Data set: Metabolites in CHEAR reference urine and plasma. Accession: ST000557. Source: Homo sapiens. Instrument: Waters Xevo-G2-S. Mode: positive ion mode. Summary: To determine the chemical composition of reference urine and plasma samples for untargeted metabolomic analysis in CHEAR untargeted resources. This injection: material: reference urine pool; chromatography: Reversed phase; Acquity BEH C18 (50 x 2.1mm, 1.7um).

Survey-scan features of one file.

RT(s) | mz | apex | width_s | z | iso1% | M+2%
50 | 386.961 | 2.3e4 | 9 | 1 | 43 | 9
50 | 96.045 | 5.9e3 | 13 | - | - | -
51 | 112.022 | 2.4e5 | 17 | 1 | 2 | 1
51 | 112.158 | 7.9e4 | 10 | 1 | 0 | -
51 | 276.161 | 2.9e3 | 6 | - | - | -
51 | 324.015 | 1.4e3 | 8 | - | - | -
51 | 387.215 | 1.2e3 | 4 | - | - | -
51 | 273.953 | 7.9e2 | 9 | - | - | -
51 | 277.962 | 7.3e2 | 4 | - | - | -
54 | 229.157 | 8.2e2 | 9 | - | - | -
82 | 117.058 | 7.6e2 | 18 | - | - | -
86 | 117.053 | 7.3e2 | 10 | - | - | -
94 | 117.058 | 1.2e3 | 7 | - | - | -
110 | 89.041 | 9.2e2 | 8 | - | - | -
111 | 145.076 | 1.0e3 | 19 | - | - | -
120 | 201.065 | 8.8e2 | 16 | - | - | -
124 | 160.087 | 1.6e6 | 18 | 1 | 5 | -
124 | 160.250 | 8.6e5 | 15 | 1 | 1 | -
124 | 143.061 | 7.5e5 | 9 | 1 | 15 | -
124 | 160.412 | 4.7e5 | 11 | - | - | -
124 | 143.215 | 3.9e5 | 7 | - | - | -
124 | 160.376 | 2.7e5 | 9 | - | - | -
124 | 160.540 | 2.7e5 | 10 | - | - | -
124 | 160.192 | 2.6e5 | 12 | - | - | -
124 | 160.706 | 2.6e5 | 9 | - | - | -
124 | 160.574 | 2.0e5 | 9 | - | - | -
124 | 160.867 | 1.8e5 | 8 | - | - | -
124 | 143.368 | 1.7e5 | 6 | - | - | -
124 | 134.061 | 1.0e5 | 7 | 1 | 4 | -
124 | 161.028 | 9.9e4 | 7 | - | - | -
124 | 143.159 | 9.9e4 | 6 | - | - | -
124 | 161.194 | 8.4e4 | 7 | - | - | -
124 | 143.490 | 5.4e4 | 5 | - | - | -
124 | 142.054 | 5.3e4 | 7 | - | - | -
124 | 160.736 | 4.3e4 | 7 | - | - | -
124 | 143.645 | 3.6e4 | 5 | - | - | -
124 | 143.522 | 3.2e4 | 5 | - | - | -
124 | 116.050 | 2.2e4 | 9 | - | - | -
124 | 144.221 | 2.0e4 | 5 | - | - | -
124 | 143.798 | 1.3e4 | 5 | - | - | -
124 | 303.182 | 5.3e3 | 5 | - | - | -
124 | 244.108 | 3.3e3 | 8 | 1 | 8 | -
124 | 375.088 | 2.7e3 | 7 | 1 | 19 | 40
124 | 89.039 | 2.4e3 | 9 | - | - | -
124 | 143.951 | 2.3e3 | 4 | - | - | -
124 | 322.135 | 1.3e3 | 8 | - | - | -
125 | 117.057 | 3.8e3 | 9 | 1 | 9 | -
126 | 145.074 | 2.4e3 | 14 | - | - | -
126 | 157.077 | 2.2e3 | 10 | - | - | -
126 | 315.148 | 1.2e3 | 3 | - | - | -
126 | 158.073 | 9.9e2 | 19 | - | - | -
131 | 322.141 | 2.8e3 | 4 | - | - | -
132 | 292.128 | 1.4e3 | 8 | - | - | -
133 | 145.077 | 3.5e4 | 4 | 1 | 4 | -
133 | 232.109 | 4.9e3 | 5 | - | - | -
133 | 146.061 | 8.2e2 | 5 | - | - | -
133 | 287.101 | 7.3e2 | 4 | - | - | -
134 | 166.033 | 2.7e4 | 4 | 1 | 3 | -
134 | 274.132 | 9.2e2 | 7 | 1 | 12 | -
135 | 301.202 | 9.3e2 | 6 | 1 | 19 | -
136 | 202.098 | 5.4e5 | 7 | 1 | 7 | -
136 | 202.281 | 2.6e5 | 6 | 1 | 1 | -
136 | 205.117 | 1.4e5 | 6 | 1 | 5 | -
136 | 202.463 | 9.9e4 | 5 | - | - | -
136 | 205.301 | 2.9e4 | 5 | - | - | -
136 | 202.607 | 2.7e4 | 4 | - | - | -
136 | 202.792 | 1.7e4 | 4 | - | - | -
136 | 202.645 | 1.3e4 | 4 | - | - | -
136 | 187.108 | 1.1e3 | 7 | - | - | -
137 | 202.974 | 5.6e3 | 5 | - | - | -
137 | 184.088 | 4.6e3 | 6 | - | - | -
137 | 224.081 | 3.7e3 | 6 | - | - | -
137 | 459.106 | 1.7e3 | 5 | - | - | -
137 | 462.127 | 1.0e3 | 6 | 1 | 26 | -
137 | 184.101 | 7.3e2 | 9 | - | - | -
140 | 188.083 | 2.7e4 | 5 | 1 | 6 | -
140 | 283.143 | 1.0e3 | 10 | - | - | -
141 | 282.136 | 9.9e3 | 6 | - | - | -
143 | 287.160 | 1.2e3 | 7 | - | - | -
143 | 124.022 | 8.6e2 | 5 | - | - | -
144 | 306.146 | 4.7e3 | 5 | - | - | -
144 | 169.040 | 7.2e2 | 9 | - | - | -
145 | 286.118 | 3.2e3 | 6 | - | - | -
146 | 279.096 | 9.3e2 | 31 | - | - | -
147 | 262.120 | 1.4e3 | 9 | - | - | -
149 | 274.119 | 1.1e4 | 4 | 1 | 5 | -
151 | 276.135 | 1.4e4 | 4 | - | - | -
152 | 266.141 | 4.0e3 | 5 | 1 | 6 | -
153 | 314.127 | 9.3e2 | 6 | - | - | -
154 | 301.179 | 1.3e3 | 6 | - | - | -
155 | 232.108 | 8.2e4 | 5 | 1 | 6 | -
155 | 232.304 | 1.1e4 | 4 | - | - | -
155 | 144.071 | 2.1e3 | 8 | - | - | -
155 | 254.091 | 9.4e2 | 7 | - | - | -
155 | 214.101 | 8.4e2 | 6 | - | - | -
157 | 202.096 | 1.2e3 | 5 | - | - | -
160 | 274.123 | 1.1e3 | 5 | - | - | -
161 | 118.086 | 1.0e3 | 65 | - | - | -
161 | 170.071 | 8.4e2 | 11 | - | - | -
162 | 230.093 | 3.5e4 | 4 | 1 | 3 | -
